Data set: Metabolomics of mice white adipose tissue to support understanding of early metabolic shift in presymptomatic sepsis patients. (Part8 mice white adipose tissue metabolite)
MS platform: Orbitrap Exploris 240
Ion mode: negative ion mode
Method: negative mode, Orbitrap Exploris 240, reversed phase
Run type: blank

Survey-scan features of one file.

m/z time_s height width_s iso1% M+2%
203.886 322 8.3e4 37 - -
279.906 322 7.6e4 37 - -
185.884 322 4.4e4 64 - -
150.876 322 3.9e4 77 - -
259.816 322 2.9e4 59 - -
275.906 322 2.7e4 36 - -
169.925 323 7.2e4 31 - -
534.780 323 2.8e4 52 - -
185.875 323 5.1e4 41 - -
159.897 323 4.7e4 25 - -
265.851 325 7.0e4 74 - -
466.817 325 3.5e4 19 - -
318.798 326 3.7e4 30 - -
298.835 326 3.4e4 11 - -
85.947 326 1.2e5 7 - -
122.894 326 8.5e4 89 - -
101.934 326 7.7e4 7 - -
157.899 326 7.6e4 31 - -
163.897 326 6.8e4 4 - -
115.921 326 6.0e4 4 - -
134.895 326 5.2e4 5 - -
130.936 326 4.6e4 8 - -
121.905 326 4.1e4 6 - -
142.914 326 3.9e4 10 - -
99.926 326 3.8e4 9 - -
218.868 326 3.0e4 6 - -
98.939 326 3.0e4 12 - -
217.871 326 2.9e4 12 - -
273.827 326 2.7e4 9 - -
234.856 326 2.7e4 41 - -
269.877 326 2.6e4 25 - -
191.861 326 2.5e4 16 - -
375.843 327 4.1e4 71 - -
523.775 327 2.9e4 23 - -
191.932 327 2.7e4 9 - -
213.915 328 1.2e5 42 - -
207.919 328 5.6e4 31 - -
554.720 328 5.4e4 19 - -
340.854 328 4.3e4 67 - -
486.786 328 3.6e4 7 - -
159.916 328 2.6e4 18 - -
521.774 329 7.3e4 55 - -
243.890 329 6.0e4 23 - -
234.924 329 5.4e4 31 - -
533.774 329 5.1e4 44 - -
163.929 329 4.9e4 19 - -
340.836 329 3.1e4 5 - -
274.960 329 2.9e4 30 - -
159.887 329 2.7e4 14 - -
408.789 329 2.6e4 17 - -
238.937 329 2.6e4 16 - -
197.890 329 9.3e4 37 - -
258.916 329 6.6e4 19 - -
335.862 329 4.8e4 36 - -
472.834 329 4.1e4 22 - -
325.833 329 3.4e4 18 - -
240.855 329 3.4e4 19 - -
174.865 329 2.8e4 47 - -
154.974 329 2.7e4 30 - -
265.877 329 2.6e4 3 - -
253.919 330 4.9e4 9 - -
146.935 330 4.5e4 81 - -
305.870 330 4.4e4 6 - -
321.872 330 3.6e4 40 - -
320.013 331 4.2e4 3 - -
305.021 331 3.9e4 4 - -
320.864 331 3.3e4 10 - -
100.953 331 3.2e4 31 - -
288.091 331 1.1e5 4 - -
185.947 331 1.1e5 3 - -
429.977 331 1.0e5 3 - -
316.057 331 1.0e5 4 - -
302.080 331 1.0e5 3 - -
305.989 331 9.8e4 3 - -
325.014 331 9.7e4 4 - -
766.039 331 9.6e4 4 41 -
306.028 331 9.5e4 3 - -
301.989 331 8.2e4 3 - -
203.082 331 7.8e4 5 - -
493.994 331 7.8e4 3 - -
186.934 331 7.7e4 4 - -
141.936 331 7.1e4 3 - -
473.988 331 7.0e4 4 - -
309.984 331 6.7e4 4 - -
175.942 331 6.5e4 5 - -
189.940 331 6.5e4 3 - -
113.989 331 5.8e4 5 - -
346.007 331 5.6e4 3 - -
271.059 331 5.2e4 3 - -
465.954 331 4.9e4 4 - -
448.010 331 4.4e4 4 - -
659.094 331 4.3e4 4 - -
142.944 331 4.2e4 3 - -
361.070 331 3.8e4 4 - -
199.007 331 3.6e4 8 - -
203.087 331 3.5e4 4 - -
203.074 331 3.4e4 9 - -
593.107 331 3.1e4 3 - -
322.048 331 3.0e4 3 - -
161.045 331 2.9e4 15 - -
201.071 331 2.9e4 4 - -
180.034 331 2.7e4 7 - -
143.952 332 9.7e4 3 - -
299.919 332 8.9e4 7 - -
272.047 332 7.9e4 3 - -
241.083 332 6.2e4 4 - -
290.057 332 5.9e4 4 - -
441.167 332 5.2e4 3 - -
392.146 332 5.1e4 3 - -
550.130 332 4.9e4 3 - -
581.151 332 4.9e4 3 - -
432.144 332 4.9e4 3 - -
89.941 332 3.9e4 5 - -
191.020 332 3.9e4 6 - -
260.096 332 3.5e4 3 - -
344.007 332 3.0e4 3 - -
543.971 332 2.8e4 3 - -
327.010 332 2.7e4 3 - -
164.895 332 2.5e4 14 - -
335.042 333 1.2e5 4 - -
557.155 333 1.0e5 3 - -
322.998 333 7.4e4 3 - -
503.152 333 7.2e4 3 - -
265.023 333 6.7e4 4 - -
364.053 333 4.4e4 4 - -
626.148 333 4.1e4 4 - -
287.088 333 3.6e4 5 - -
454.027 333 2.8e4 6 - -
376.891 333 2.7e4 3 - -
147.939 333 2.6e4 98 - -
375.003 333 1.1e5 3 - -
349.868 333 9.3e4 15 22 -
332.964 333 9.2e4 5 - -
355.076 333 6.8e4 3 - -
118.993 333 5.0e4 10 - -
306.010 333 4.7e4 3 - -
453.954 333 4.6e4 4 - -
531.970 333 4.2e4 5 - -
252.997 333 4.0e4 4 - -
256.955 334 1.2e5 15 - -
238.858 334 8.6e4 6 - -
339.838 334 8.0e4 5 - -
136.872 334 5.2e4 6 - -
210.950 334 4.5e4 12 - -
228.960 334 4.3e4 11 - -
250.884 334 4.0e4 4 - -
130.875 334 3.6e4 13 - -
252.830 334 3.2e4 15 - -
158.847 334 3.1e4 12 - -
375.977 334 3.0e4 3 - -
302.875 334 2.8e4 10 - -
168.836 335 1.1e5 82 - -
141.868 335 5.9e4 84 - -
285.909 335 4.3e4 67 - -
174.829 335 4.3e4 6 - -
156.895 335 2.7e4 80 - -
255.822 336 7.9e4 60 - -
85.947 337 9.9e4 6 - -
134.895 337 4.3e4 4 - -
232.859 337 4.2e4 17 - -
211.831 337 3.3e4 19 - -
99.926 337 2.7e4 4 - -
199.899 337 1.1e5 54 - -
153.913 337 8.6e4 45 - -
246.965 337 4.2e4 63 - -
218.868 337 3.2e4 45 - -
155.909 337 3.1e4 23 - -
177.845 337 2.6e4 21 - -
308.865 338 7.5e4 26 - -
125.899 338 5.8e4 100 - -
511.793 339 1.0e5 47 30 -
465.787 339 9.7e4 30 41 -
275.918 339 4.4e4 25 - -
408.789 339 3.2e4 23 - -
453.787 340 7.4e4 54 18 -
498.785 340 4.7e4 25 - -
309.856 340 4.1e4 41 - -
656.715 340 8.5e4 24 - -
463.793 340 2.5e4 24 - -
265.890 342 5.4e4 35 - -
141.913 344 4.4e4 69 - -
169.907 345 5.1e4 26 - -
88.933 345 2.8e4 68 - -
205.883 345 2.7e4 14 - -
151.897 345 2.6e4 52 - -
244.884 345 3.2e4 44 - -
91.912 347 1.0e5 103 - -
163.941 347 8.1e4 35 - -
179.936 347 6.6e4 30 - -
210.879 347 4.3e4 19 - -
98.939 347 3.6e4 7 - -
220.909 347 3.6e4 36 - -
500.785 347 3.1e4 32 - -
99.926 347 3.0e4 25 - -
660.710 347 2.7e4 23 - -
143.884 348 6.5e4 49 - -
496.790 348 5.0e4 29 - -
145.881 348 4.7e4 19 - -
342.825 348 2.8e4 53 - -
611.717 349 4.0e4 33 - -
242.888 350 9.3e4 78 - -
189.870 350 9.0e4 67 - -
215.905 351 3.1e4 14 - -
599.717 351 2.8e4 50 - -
185.884 353 4.7e4 86 - -
455.758 353 2.6e4 24 - -
98.907 353 4.3e4 25 - -
263.866 353 3.9e4 41 - -
724.703 354 3.2e4 50 - -
195.913 354 2.6e4 72 - -
210.884 355 4.9e4 26 - -
159.887 355 3.0e4 19 - -
556.719 355 4.0e4 27 - -
455.787 355 3.3e4 36 - -
340.836 355 3.2e4 13 - -
262.858 355 3.0e4 22 - -
657.717 355 2.6e4 31 50 -
226.900 357 7.0e4 36 - -
102.934 357 6.9e4 70 - -
237.931 357 3.1e4 28 - -
285.853 358 7.2e4 43 - -
171.879 358 5.5e4 38 - -
255.861 358 3.0e4 35 - -
488.828 358 2.5e4 10 - -
195.811 359 1.1e5 48 - -
216.870 359 3.4e4 9 - -
227.879 359 3.0e4 79 - -
257.819 360 8.4e4 66 - -
259.816 360 3.2e4 43 - -
265.851 360 7.4e4 83 - -
228.960 360 2.7e4 16 - -
231.871 361 1.1e5 91 - -
283.856 362 9.8e4 77 - -
179.842 362 2.6e4 57 - -
165.844 363 1.0e5 77 - -
173.876 363 3.7e4 55 - -
217.871 363 3.2e4 30 - -
128.871 363 3.2e4 23 - -
267.848 364 4.7e4 45 - -
227.901 365 3.4e4 36 - -
228.897 365 3.1e4 33 - -
145.923 365 2.7e4 15 - -
163.897 367 8.1e4 4 - -
134.895 367 7.4e4 4 - -
199.805 367 6.4e4 29 - -
115.921 367 5.2e4 8 - -
305.860 367 2.9e4 65 - -
200.851 367 2.6e4 15 - -
186.904 367 2.6e4 6 - -
217.902 367 2.5e4 15 - -
519.779 368 3.0e4 15 - -
201.124 368 2.5e4 7 - -
275.880 369 6.4e4 84 - -
224.909 369 2.7e4 75 - -
299.825 369 2.7e4 88 - -
437.814 369 2.5e4 70 - -
318.798 370 6.1e4 25 - -
199.887 370 4.7e4 57 - -
75.009 370 3.6e4 80 - -
265.877 370 3.1e4 19 - -
289.895 370 2.6e4 15 - -
171.012 370 3.7e4 9 - -
145.051 371 4.2e4 3 - -
134.047 371 3.6e4 136 - -
214.880 371 3.2e4 20 - -
280.869 372 2.7e4 54 - -
243.033 372 4.3e4 3 - -
252.881 372 2.7e4 62 - -
197.852 372 2.6e4 66 - -
143.865 373 3.6e4 60 - -
298.835 373 3.5e4 32 - -
277.877 373 2.8e4 82 - -
240.855 374 5.8e4 32 - -
248.849 374 2.6e4 38 - -
223.840 376 4.0e4 72 - -
126.874 376 4.7e4 77 - -
158.939 376 3.0e4 32 - -
295.881 378 5.8e4 16 - -
379.930 378 4.4e4 3 - -
282.989 379 1.0e5 3 - -
302.913 379 8.3e4 4 - -
314.891 379 5.4e4 3 - -
324.920 379 5.1e4 4 - -
292.884 379 4.2e4 3 - -
309.947 379 3.6e4 3 - -
98.939 379 2.7e4 10 - -
369.901 379 2.6e4 3 - -
159.860 380 2.8e4 8 - -
172.830 381 1.0e5 84 - -
165.019 382 5.2e4 5 - -
104.929 383 3.1e4 51 - -
121.029 383 3.0e4 12 - -
210.885 385 5.0e4 28 - -
217.871 385 2.8e4 15 - -
263.853 385 2.6e4 16 - -
174.865 385 4.4e4 80 - -
122.894 387 7.3e4 95 - -
121.904 387 6.7e4 4 - -
269.877 387 6.2e4 36 - -
203.844 387 4.7e4 77 - -
145.924 387 4.6e4 3 - -
216.870 387 4.4e4 57 - -
202.929 387 2.9e4 6 - -
252.916 388 1.1e5 96 - -
213.964 388 8.5e4 3 - -
305.952 389 3.5e4 4 - -
271.972 389 3.4e4 3 - -
316.801 390 8.9e4 77 - -
238.858 390 8.7e4 69 - -
297.827 390 7.5e4 77 - -
269.975 390 7.0e4 4 - -
176.979 390 3.3e4 67 - -
271.166 391 4.4e4 6 - -
195.904 391 4.0e4 36 - -
257.049 392 4.4e4 3 - -
154.974 392 4.0e4 63 - -
134.875 392 4.0e4 70 - -
180.862 392 3.6e4 27 - -
281.863 392 2.8e4 53 - -
136.902 394 4.6e4 103 - -
146.935 394 3.2e4 53 - -
608.735 394 2.6e4 8 - -
228.897 394 2.6e4 37 - -
158.939 395 3.3e4 21 - -
218.817 395 3.2e4 58 - -
330.827 395 2.9e4 48 - -
242.852 395 5.3e4 72 - -
303.926 396 4.9e4 8 - -
273.881 396 2.8e4 36 - -
121.905 397 7.6e4 6 - -
193.857 397 5.3e4 40 - -
200.859 397 4.9e4 6 - -
157.863 397 4.8e4 72 - -
165.894 397 4.3e4 24 - -
184.856 397 4.2e4 42 - -
220.814 397 3.4e4 16 - -
183.856 397 3.3e4 5 - -
271.874 397 3.3e4 63 - -
199.851 397 3.2e4 33 - -
232.840 397 3.1e4 16 - -
120.908 397 2.7e4 13 - -
174.926 397 2.5e4 7 - -
195.855 397 3.4e4 74 - -
226.900 398 5.6e4 43 - -
181.907 398 3.0e4 78 - -
147.947 398 2.8e4 16 - -
185.875 399 7.4e4 72 - -
102.957 399 3.7e4 83 - -
511.817 399 2.6e4 19 - -
150.876 399 7.7e4 60 - -
281.902 399 5.4e4 53 - -
191.860 399 5.0e4 46 - -
274.960 399 3.3e4 66 - -
244.884 399 3.1e4 17 - -
159.066 400 3.5e4 3 - -
271.835 401 3.4e4 32 - -
191.843 401 4.1e4 41 - -
184.878 401 2.6e4 67 - -
230.843 402 1.2e5 71 - -
341.935 402 6.6e4 5 - -
205.883 402 3.9e4 61 - -
102.934 403 5.6e4 9 - -
161.894 403 3.5e4 80 - -
217.872 403 2.7e4 35 - -
212.864 403 2.7e4 25 - -
331.907 404 7.2e4 7 - -
225.008 404 3.8e4 7 - -
333.904 404 3.3e4 3 - -
269.838 405 2.7e4 54 - -
121.029 406 6.3e4 5 - -
216.864 406 4.0e4 33 - -
93.909 406 3.2e4 39 - -
212.921 406 3.0e4 32 - -
394.904 406 2.5e4 11 - -
159.897 406 9.9e4 60 - -
214.867 406 8.4e4 52 - -
207.012 406 4.9e4 3 - -
690.694 408 2.7e4 25 - -
245.887 408 7.4e4 63 - -
270.971 408 5.6e4 38 - -
180.879 408 3.1e4 69 - -
250.884 410 5.1e4 60 - -
289.895 410 3.8e4 45 - -
331.036 410 6.0e4 3 - -
271.065 410 5.5e4 3 - -
377.042 410 5.1e4 3 - -
204.897 410 4.2e4 77 - -
356.984 410 3.9e4 3 - -
222.985 410 2.9e4 95 - -
124.891 410 2.5e4 21 - -
180.919 411 2.6e4 7 - -
357.948 412 1.2e5 3 - -
236.979 412 8.0e4 5 - -
349.916 412 5.0e4 3 - -
155.897 412 4.9e4 73 - -
193.839 412 4.4e4 47 - -
302.913 412 3.6e4 7 - -
214.926 412 3.3e4 27 - -
511.817 412 2.6e4 17 - -
159.878 412 2.5e4 60 - -
